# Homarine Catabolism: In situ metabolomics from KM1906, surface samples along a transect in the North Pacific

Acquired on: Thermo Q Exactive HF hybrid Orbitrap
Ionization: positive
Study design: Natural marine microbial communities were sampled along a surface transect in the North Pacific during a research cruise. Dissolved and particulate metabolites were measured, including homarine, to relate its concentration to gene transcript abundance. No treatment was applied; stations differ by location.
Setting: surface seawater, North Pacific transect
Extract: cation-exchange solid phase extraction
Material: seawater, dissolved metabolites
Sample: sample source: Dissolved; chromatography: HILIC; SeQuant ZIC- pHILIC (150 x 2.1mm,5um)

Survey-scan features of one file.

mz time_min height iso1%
343.154 10.12 1.6e4 -
140.037 10.12 1.5e4 -
257.037 10.14 4.3e4 -
297.973 10.14 3.7e4 -
291.965 10.14 2.1e4 -
106.075 10.14 1.5e4 -
154.050 10.16 3.6e4 -
174.994 10.16 1.8e4 -
239.128 10.16 1.7e4 -
205.069 10.17 2.7e4 -
381.956 10.17 2.1e4 -
227.089 10.17 2.0e4 -
202.180 10.17 1.7e4 -
105.034 10.17 1.6e4 -
393.054 10.17 1.5e4 -
680.481 10.17 1.5e4 -
299.067 10.19 2.9e4 -
268.118 10.19 2.3e4 -
198.185 10.19 2.2e4 -
253.005 10.19 2.0e4 -
124.041 10.19 1.9e4 -
528.995 10.19 1.8e4 -
128.107 10.19 1.7e4 -
395.920 10.20 2.8e4 -
315.984 10.20 2.4e4 -
218.139 10.20 2.3e4 -
487.080 10.20 2.0e4 -
243.070 10.20 1.9e4 -
102.034 10.20 1.6e4 -
210.076 10.20 1.5e4 -
194.998 10.20 1.5e4 -
96.056 10.22 5.1e4 -
120.056 10.22 5.1e4 -
101.108 10.22 5.0e4 -
69.045 10.22 4.3e4 -
261.144 10.22 2.5e4 -
350.994 10.22 2.2e4 -
73.040 10.22 2.1e4 -
144.081 10.22 2.0e4 -
85.052 10.23 5.0e4 -
84.056 10.23 3.9e4 -
107.061 10.23 2.0e4 -
252.046 10.23 1.7e4 -
70.041 10.23 1.7e4 -
106.066 10.23 1.6e4 -
148.039 10.25 1.9e4 -
126.066 10.25 1.8e4 -
122.072 10.25 1.8e4 -
188.128 10.25 1.7e4 -
452.881 10.25 1.6e4 -
108.045 10.26 2.0e4 -
317.018 10.26 1.9e4 -
110.060 10.26 1.6e4 -
174.113 10.26 1.6e4 -
327.078 10.28 1.6e4 -
261.121 10.30 4.3e4 -
186.953 10.30 4.2e4 -
159.077 10.30 3.2e4 -
90.056 10.31 6.8e4 -
162.076 10.31 3.4e4 -
246.099 10.31 1.8e4 -
157.170 10.31 1.7e4 -
124.041 10.33 1.7e4 -
291.069 10.34 2.1e4 -
152.128 10.34 2.1e4 -
193.134 10.34 1.6e4 -
136.022 10.36 4.7e4 -
357.099 10.36 2.3e4 -
105.034 10.36 2.2e4 -
259.951 10.36 1.6e4 -
158.986 10.36 1.5e4 -
117.066 10.37 2.3e4 -
125.082 10.37 1.8e4 -
71.050 10.37 1.7e4 -
91.051 10.39 2.6e4 -
214.984 10.39 2.6e4 -
66.035 10.39 2.0e4 -
128.082 10.39 1.8e4 -
114.067 10.39 1.7e4 -
367.072 10.39 1.6e4 -
188.027 10.40 2.9e4 -
131.163 10.40 2.1e4 -
140.143 10.40 1.9e4 -
318.896 10.40 1.8e4 -
141.955 10.42 6.3e4 -
162.985 10.42 2.8e4 -
95.019 10.42 2.0e4 -
173.129 10.42 1.8e4 -
98.061 10.42 1.5e4 -
230.917 10.43 3.2e4 -
227.268 10.43 2.1e4 -
198.950 10.43 1.7e4 -
122.081 10.43 1.7e4 -
200.968 10.45 2.8e4 -
124.041 10.45 2.1e4 -
396.395 10.45 2.0e4 -
147.081 10.45 1.6e4 -
304.249 10.45 1.6e4 -
203.103 10.47 5.0e4 -
163.937 10.47 2.8e4 -
123.117 10.47 1.7e4 -
479.865 10.47 1.7e4 -
477.869 10.47 1.7e4 -
390.965 10.47 1.5e4 -
120.066 10.50 3.1e4 -
130.134 10.50 1.7e4 -
229.118 10.50 1.6e4 -
108.081 10.51 1.7e4 -
176.092 10.54 4.8e4 -
267.003 10.54 3.2e4 -
266.101 10.54 2.0e4 -
301.885 10.54 1.7e4 -
251.223 10.54 1.5e4 -
288.290 10.54 1.5e4 -
174.994 10.56 2.0e4 -
196.976 10.56 2.0e4 -
380.859 10.56 1.9e4 -
304.900 10.56 1.8e4 -
430.025 10.56 1.7e4 -
262.901 10.56 1.6e4 -
116.053 10.56 1.5e4 -
402.885 10.57 2.4e4 -
314.887 10.57 2.0e4 -
298.909 10.57 1.9e4 -
164.982 10.57 1.8e4 -
128.107 10.57 1.8e4 -
179.064 10.57 1.7e4 -
239.128 10.57 1.5e4 -
159.065 10.57 1.5e4 -
129.066 10.59 1.7e4 -
473.898 10.59 1.6e4 -
117.139 10.59 1.6e4 -
245.021 10.61 3.8e4 -
223.038 10.61 2.7e4 -
352.909 10.61 2.3e4 -
479.864 10.61 2.0e4 -
73.085 10.61 1.6e4 -
216.096 10.62 3.7e4 -
358.877 10.62 2.6e4 -
259.951 10.62 1.7e4 -
296.918 10.62 1.7e4 -
129.102 10.62 1.6e4 -
173.081 10.62 1.6e4 -
226.035 10.62 1.6e4 -
240.919 10.64 6.7e4 -
397.916 10.64 2.2e4 -
169.122 10.64 1.6e4 -
98.061 10.64 1.6e4 -
155.107 10.64 1.6e4 -
171.960 10.64 1.5e4 -
63.064 10.65 3.2e4 -
106.052 10.65 1.5e4 -
210.076 10.67 1.8e4 -
411.057 10.68 2.2e4 -
232.912 10.68 2.0e4 -
250.129 10.70 3.7e4 -
438.830 10.70 2.8e4 -
381.298 10.70 1.7e4 -
392.961 10.70 1.6e4 -
252.144 10.71 3.9e4 -
382.130 10.71 3.2e4 -
556.843 10.71 2.3e4 -
374.854 10.71 2.2e4 -
116.082 10.71 1.6e4 -
290.035 10.71 1.6e4 -
183.102 10.71 1.6e4 -
125.082 10.71 1.6e4 -
246.099 10.71 1.6e4 -
322.867 10.73 2.1e4 -
253.946 10.73 1.6e4 -
198.950 10.75 2.6e4 -
131.082 10.75 1.6e4 -
222.950 10.76 1.8e4 -
140.037 10.76 1.7e4 -
155.118 10.76 1.5e4 -
77.039 10.78 2.9e4 -
475.894 10.78 1.8e4 -
360.852 10.79 2.0e4 -
153.077 10.79 1.9e4 -
318.939 10.79 1.7e4 -
158.118 10.81 1.7e4 -
342.107 10.81 1.7e4 -
252.046 10.81 1.6e4 -
110.060 10.81 1.5e4 -
210.930 10.83 2.1e4 -
152.128 10.83 1.7e4 -
159.065 10.83 1.6e4 -
316.189 10.84 3.9e4 -
366.109 10.84 1.7e4 -
288.290 10.84 1.7e4 -
335.978 10.86 4.5e4 -
189.985 10.86 2.0e4 -
108.081 10.87 2.2e4 -
304.248 10.87 1.7e4 -
179.074 10.89 4.2e4 -
147.074 10.89 2.7e4 -
97.051 10.89 1.6e4 -
154.025 10.89 1.5e4 -
279.975 10.90 3.0e4 -
129.041 10.90 2.2e4 -
176.007 10.90 1.7e4 -
214.003 10.92 6.9e4 -
215.038 10.92 4.1e4 -
146.092 10.92 1.7e4 -
73.085 10.92 1.7e4 -
216.160 10.92 1.5e4 -
193.053 10.93 5.8e4 -
171.051 10.93 3.0e4 -
369.958 10.93 2.2e4 -
261.144 10.93 1.6e4 -
156.077 10.95 4.9e4 -
177.030 10.95 4.8e4 -
171.074 10.95 3.4e4 -
100.040 10.95 1.9e4 -
90.056 10.97 6.3e4 -
141.051 10.97 4.8e4 -
250.047 10.97 3.0e4 -
179.056 10.97 2.9e4 -
245.113 10.97 1.8e4 -
162.076 10.97 1.5e4 -
384.359 10.97 1.5e4 -
116.082 10.97 1.5e4 -
360.181 10.98 1.5e4 -
212.040 11.00 3.9e4 -
84.058 11.00 2.7e4 -
278.012 11.00 1.7e4 -
197.096 11.00 1.7e4 -
256.166 11.00 1.6e4 -
60.058 11.01 4.5e4 -
354.099 11.01 4.3e4 -
343.055 11.01 3.4e4 -
213.074 11.01 2.9e4 -
276.978 11.01 2.2e4 -
288.060 11.01 2.0e4 -
311.124 11.01 1.5e4 -
180.087 11.01 1.5e4 -
88.022 11.01 1.5e4 -
94.078 11.03 6.5e4 -
332.985 11.03 2.6e4 -
249.013 11.03 2.5e4 -
224.113 11.03 2.4e4 -
196.061 11.03 2.1e4 -
225.087 11.03 1.9e4 -
204.123 11.03 1.8e4 -
234.070 11.03 1.8e4 -
212.165 11.03 1.7e4 -
128.144 11.03 1.7e4 -
254.101 11.03 1.6e4 -
174.113 11.03 1.6e4 -
319.968 11.03 1.5e4 -
134.100 11.04 2.5e4 -
109.076 11.04 1.8e4 -
152.092 11.04 1.8e4 -
102.067 11.04 1.5e4 -
105.043 11.06 7.4e4 -
243.002 11.06 2.3e4 -
479.864 11.06 1.9e4 -
318.028 11.06 1.6e4 -
227.266 11.08 1.9e4 -
186.197 11.08 1.7e4 -
216.097 11.09 3.9e4 -
178.123 11.09 2.0e4 -
247.129 11.09 1.5e4 -
151.062 11.11 4.0e4 -
131.163 11.11 2.1e4 -
157.170 11.11 1.5e4 -
173.081 11.12 1.5e4 -
129.066 11.15 2.3e4 -
188.948 11.15 1.8e4 -
250.892 11.17 1.7e4 -
304.248 11.17 1.5e4 -
301.885 11.18 1.9e4 -
318.896 11.18 1.9e4 -
354.940 11.18 1.6e4 -
220.926 11.20 1.7e4 -
321.914 11.20 1.5e4 -
333.056 11.22 1.9e4 -
304.900 11.22 1.7e4 -
202.933 11.22 1.7e4 -
73.040 11.23 1.8e4 -
160.097 11.23 1.5e4 -
209.048 11.25 2.4e4 -
680.481 11.25 1.8e4 -
105.034 11.25 1.6e4 -
258.916 11.25 1.5e4 -
210.998 11.28 3.7e4 -
124.041 11.28 2.9e4 -
360.181 11.28 1.9e4 -
198.149 11.28 1.6e4 -
375.887 11.29 2.8e4 -
296.918 11.29 1.9e4 -
457.880 11.29 1.8e4 -
73.085 11.29 1.7e4 -
280.900 11.31 3.5e4 -
358.877 11.31 2.5e4 -
334.090 11.31 2.0e4 -
473.898 11.31 1.9e4 -
302.882 11.31 1.5e4 -
152.128 11.31 1.5e4 -
374.854 11.32 2.0e4 -
390.964 11.32 1.7e4 -
128.082 11.32 1.5e4 -
252.025 11.32 1.5e4 -
375.116 11.34 2.1e4 -
357.099 11.34 1.9e4 -
318.939 11.34 1.8e4 -
94.046 11.34 1.5e4 -
181.011 11.37 5.8e4 -
147.077 11.39 4.5e4 -
161.009 11.39 3.1e4 -
130.050 11.39 3.1e4 -
151.097 11.39 1.6e4 -
146.093 11.40 7.7e4 -
139.027 11.40 6.3e4 -
246.109 11.42 2.1e4 -
179.064 11.42 1.9e4 -
60.058 11.44 3.6e4 -
133.061 11.44 2.3e4 -
219.936 11.44 1.6e4 -
130.123 11.44 1.5e4 -
206.103 11.45 5.3e4 -
204.087 11.45 2.4e4 -
398.913 11.45 1.5e4 -
189.087 11.47 1.9e4 -
107.086 11.47 1.6e4 -
155.043 11.48 1.6e4 -
556.989 11.50 2.3e4 -
433.033 11.50 2.2e4 -
570.985 11.50 2.2e4 -
771.050 11.50 1.7e4 -
749.068 11.51 2.3e4 -
656.949 11.51 1.5e4 -
171.102 11.51 1.4e4 -
60.058 11.53 4.6e4 -
509.011 11.53 3.9e4 33
415.018 11.53 2.4e4 -
648.963 11.53 2.1e4 -
765.072 11.53 1.6e4 -
705.104 11.55 4.1e4 -
564.985 11.55 2.0e4 -
103.051 11.55 2.0e4 -
125.082 11.55 1.6e4 -
530.993 11.56 3.8e4 37
77.039 11.56 3.0e4 -
391.012 11.56 2.3e4 -
97.051 11.56 2.2e4 -
107.061 11.56 2.1e4 -
108.045 11.56 1.8e4 -
241.004 11.56 1.6e4 -
155.118 11.56 1.5e4 -
458.994 11.56 1.5e4 -
432.030 11.58 7.2e4 -
96.045 11.58 6.2e4 -
96.056 11.58 6.1e4 -
85.051 11.58 5.4e4 -
430.996 11.58 4.9e4 -
69.045 11.58 4.7e4 -
120.056 11.58 4.6e4 -
60.058 11.58 4.5e4 -
727.086 11.58 3.7e4 -
374.041 11.58 2.8e4 -
161.129 11.58 2.5e4 -
70.041 11.58 2.1e4 -
634.967 11.58 2.1e4 -
126.066 11.58 1.8e4 -
106.066 11.58 1.7e4 -
97.065 11.58 1.6e4 -
164.982 11.58 1.6e4 -
232.114 11.58 1.5e4 -
398.023 11.59 4.1e4 -
416.051 11.59 3.4e4 -
496.979 11.59 2.9e4 -
473.056 11.59 2.3e4 -
412.993 11.59 2.0e4 -
172.097 11.59 1.9e4 -
578.971 11.59 1.7e4 -
123.056 11.61 2.9e4 -
101.116 11.61 1.8e4 -
123.117 11.61 1.8e4 -
309.108 11.61 1.7e4 -
652.933 11.61 1.6e4 -
256.166 11.62 1.8e4 -
252.046 11.62 1.7e4 -
144.081 11.62 1.7e4 -
175.054 11.62 1.5e4 -
158.118 11.62 1.5e4 -
86.035 11.64 2.0e4 -
155.107 11.64 1.7e4 -
239.128 11.64 1.7e4 -
117.066 11.66 3.4e4 -
261.143 11.66 1.9e4 -
80.949 11.66 1.5e4 -
60.058 11.67 3.6e4 -
136.062 11.67 2.2e4 -
360.181 11.67 1.5e4 -
106.053 11.67 1.5e4 -
73.040 11.69 2.0e4 -
121.076 11.69 1.9e4 -
176.103 11.69 1.7e4 -
203.103 11.70 1.5e4 -
